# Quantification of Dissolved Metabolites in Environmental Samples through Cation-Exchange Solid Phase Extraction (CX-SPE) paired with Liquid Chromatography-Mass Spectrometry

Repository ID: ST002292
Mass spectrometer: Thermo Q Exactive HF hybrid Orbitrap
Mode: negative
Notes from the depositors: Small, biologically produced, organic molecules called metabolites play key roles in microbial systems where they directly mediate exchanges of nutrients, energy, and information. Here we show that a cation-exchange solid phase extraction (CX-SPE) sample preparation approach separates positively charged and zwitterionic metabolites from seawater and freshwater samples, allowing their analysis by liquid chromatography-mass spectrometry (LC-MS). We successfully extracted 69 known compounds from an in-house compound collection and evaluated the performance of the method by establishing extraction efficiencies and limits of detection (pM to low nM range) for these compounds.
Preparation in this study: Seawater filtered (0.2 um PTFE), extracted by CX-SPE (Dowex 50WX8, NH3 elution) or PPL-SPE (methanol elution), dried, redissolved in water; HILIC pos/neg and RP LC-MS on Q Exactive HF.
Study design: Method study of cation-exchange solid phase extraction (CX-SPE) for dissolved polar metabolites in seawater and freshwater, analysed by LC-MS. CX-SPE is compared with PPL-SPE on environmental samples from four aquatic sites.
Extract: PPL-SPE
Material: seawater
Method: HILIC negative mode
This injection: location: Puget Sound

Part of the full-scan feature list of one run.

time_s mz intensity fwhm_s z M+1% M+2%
261 94.040 7.7e4 5 - - -
261 205.073 5.1e4 37 - - -
261 149.083 4.5e4 32 - - -
261 218.068 4.4e4 34 - - -
261 169.052 4.1e4 12 - - -
262 95.024 2.5e5 8 - - -
262 66.009 2.5e5 4 - - -
262 93.008 1.6e5 6 - - -
262 69.008 1.5e5 5 - - -
262 98.035 7.3e4 17 - - -
262 179.057 6.6e4 7 - - -
262 109.051 5.6e4 26 - - -
262 147.031 4.5e4 9 - - -
262 134.059 3.8e4 5 - - -
262 146.046 3.7e4 5 - - -
263 129.018 7.4e4 25 - - -
263 205.050 3.6e4 31 - - -
264 208.934 2.3e5 134 - - -
264 248.055 1.2e5 40 - - -
264 286.913 1.1e5 56 - - -
264 285.099 4.1e4 40 - - -
264 156.944 4.0e4 10 - - -
264 211.098 3.9e4 10 - - -
265 367.140 3.7e4 12 - - -
267 61.017 9.3e4 10 - - -
267 61.998 7.2e4 9 - - -
268 227.202 2.2e5 428 - - -
268 232.925 1.2e5 99 - - -
268 194.906 7.0e4 34 - - -
268 212.134 4.9e4 8 - - -
268 195.066 4.1e4 30 - - -
268 210.932 9.0e4 105 - - -
268 194.940 6.6e4 49 - - -
268 94.996 5.1e4 51 - - -
270 175.026 7.4e4 16 - - -
271 228.205 4.2e4 24 - - -
272 154.025 3.9e4 9 - - -
273 108.019 1.7e5 5 - - -
273 123.067 1.5e5 5 - - -
273 173.957 1.0e5 113 - - -
273 134.059 8.3e4 6 - - -
273 133.059 7.3e4 8 - - -
273 199.073 7.2e4 10 - - -
273 92.032 7.1e4 7 - - -
273 151.062 6.9e4 13 - - -
273 95.060 6.3e4 52 - - -
273 176.083 5.1e4 5 - - -
273 187.073 4.9e4 13 - - -
273 137.071 4.2e4 17 - - -
273 242.105 3.9e4 16 - - -
274 135.067 1.6e5 6 - - -
274 243.100 6.2e4 21 - - -
274 189.040 5.7e4 24 - - -
274 93.045 5.4e4 11 - - -
274 112.051 4.7e4 5 - - -
274 165.041 4.0e4 24 - - -
274 227.497 3.9e4 26 - - -
274 108.045 3.8e4 8 - - -
274 323.114 3.8e4 18 - - -
275 61.027 5.9e4 25 - - -
277 198.954 4.2e4 25 - - -
277 82.960 3.6e4 8 - - -
278 209.082 3.9e4 20 - - -
279 242.176 1.3e5 292 - - -
279 255.100 7.0e4 13 - - -
279 328.156 5.0e4 17 - - -
279 205.073 4.8e4 10 - - -
279 94.963 4.2e4 8 - - -
279 310.130 3.9e4 19 - - -
279 182.046 3.8e4 23 - - -
280 196.074 3.7e4 9 - - -
280 267.100 3.7e4 22 - - -
281 210.071 4.7e4 25 - - -
281 215.838 4.4e4 6 - - -
282 188.905 5.9e4 8 - - -
282 224.804 5.6e4 15 - - -
282 300.871 4.1e4 6 - - -
284 471.944 4.4e4 19 - - -
284 76.003 5.7e4 13 - - -
284 226.801 4.9e4 10 - - -
284 211.883 3.7e4 5 - - -
285 316.740 1.3e5 8 - - -
285 318.738 9.1e4 8 - - -
285 150.030 5.8e4 14 - - -
285 183.004 4.0e4 39 - - -
286 107.037 8.7e4 21 - - -
286 201.089 5.2e4 6 - - -
286 285.271 4.6e4 56 - - -
286 108.045 4.5e4 14 - - -
286 115.050 4.3e4 22 - - -
287 307.094 3.7e4 9 - - -
288 62.113 8.0e4 11 - - -
288 139.032 6.4e4 29 - - -
288 241.218 5.7e4 22 - - -
289 251.032 1.3e5 12 - - -
289 183.037 8.9e4 5 - - -
289 61.861 8.1e4 7 - - -
289 265.158 5.1e4 138 - - -
289 210.950 5.1e4 5 - - -
290 109.941 4.7e4 103 - - -
290 211.947 4.6e4 4 - - -
291 61.017 1.8e5 7 - - -
291 249.970 1.4e5 418 - - -
291 473.284 7.6e4 28 - - -
291 61.010 4.7e4 26 - - -
291 151.039 3.7e4 8 - - -
291 135.044 3.7e4 6 - - -
292 124.983 2.1e5 8 - - -
292 61.027 8.0e4 51 - - -
292 212.018 6.4e4 53 - - -
292 93.019 6.3e4 8 - - -
292 84.044 6.2e4 52 - - -
292 257.240 5.7e4 19 - - -
292 444.200 5.0e4 14 - - -
293 210.059 1.6e5 26 - - -
293 471.944 6.0e4 48 - - -
293 166.014 4.0e4 10 - - -
293 215.082 3.8e4 8 - - -
294 313.932 1.5e5 19 - - -
294 215.010 6.9e4 55 - - -
294 164.035 5.5e4 47 - - -
294 119.946 5.4e4 7 - - -
294 218.068 5.0e4 25 - - -
294 125.071 3.8e4 26 - - -
295 325.185 2.1e5 301 - - -
295 61.037 4.0e4 14 - - -
296 227.489 5.8e4 18 - - -
296 93.045 4.6e4 47 - - -
297 134.072 1.5e5 17 - - -
297 210.078 1.0e5 6 - - -
297 158.047 8.0e4 15 - - -
297 176.083 5.9e4 7 - - -
297 134.059 5.8e4 20 - - -
297 119.048 3.8e4 9 - - -
298 65.997 2.5e5 25 - - -
298 93.008 2.1e5 8 - - -
298 116.024 1.9e5 5 - - -
298 108.019 1.9e5 7 - - -
298 69.008 1.8e5 6 - - -
298 67.029 1.7e5 21 - - -
298 149.046 1.7e5 6 - - -
298 162.078 1.5e5 7 - - -
298 160.051 1.2e5 5 - - -
298 119.024 1.1e5 7 - - -
298 164.046 9.6e4 9 - - -
298 98.035 9.2e4 27 - - -
298 79.029 9.0e4 10 - - -
298 76.987 8.8e4 20 - - -
298 164.082 8.7e4 13 - - -
298 137.046 7.9e4 5 - - -
298 241.084 6.5e4 6 - - -
298 147.031 6.4e4 14 - - -
298 94.040 6.1e4 11 - - -
298 201.089 5.9e4 20 - - -
298 94.004 5.2e4 8 - - -
298 115.050 4.6e4 26 - - -
298 126.030 4.4e4 25 - - -
298 180.078 4.3e4 14 - - -
298 96.019 3.9e4 11 - - -
299 164.065 1.2e5 22 - - -
299 122.024 5.6e4 27 - - -
300 170.082 3.8e4 8 - - -
300 132.867 9.0e4 24 - - -
300 229.063 6.3e4 45 - - -
300 94.962 4.9e4 47 - - -
300 219.088 3.9e4 23 - - -
300 196.074 3.8e4 9 - - -
301 123.067 1.3e5 15 - - -
301 122.967 1.2e5 41 - - -
301 226.010 5.1e4 54 - - -
301 147.056 4.5e4 8 - - -
302 135.970 3.6e4 13 - - -
303 390.176 1.1e5 17 1 39 -
303 337.331 9.2e4 77 - - -
303 100.003 6.6e4 76 - - -
303 211.912 5.2e4 11 - - -
303 351.146 4.8e4 5 - - -
303 201.069 4.7e4 10 - - -
303 185.154 4.7e4 56 - - -
304 381.204 1.1e5 114 - - -
304 231.088 4.8e4 39 - - -
304 239.113 4.7e4 254 - - -
304 152.035 4.2e4 10 - - -
304 125.899 3.8e4 9 - - -
304 189.066 3.7e4 23 - - -
304 113.023 3.6e4 19 - - -
305 103.039 5.9e4 45 - - -
305 178.054 5.3e4 25 - - -
305 312.173 5.2e4 81 - - -
305 148.070 5.1e4 19 - - -
305 189.041 4.6e4 17 - - -
305 378.146 4.5e4 14 - - -
305 153.030 3.9e4 9 - - -
305 198.954 3.7e4 27 - - -
306 164.071 2.0e5 17 - - -
306 134.046 1.2e5 21 - - -
306 61.998 7.2e4 14 - - -
306 212.131 6.8e4 72 - - -
306 152.071 5.2e4 91 - - -
306 226.073 4.1e4 7 - - -
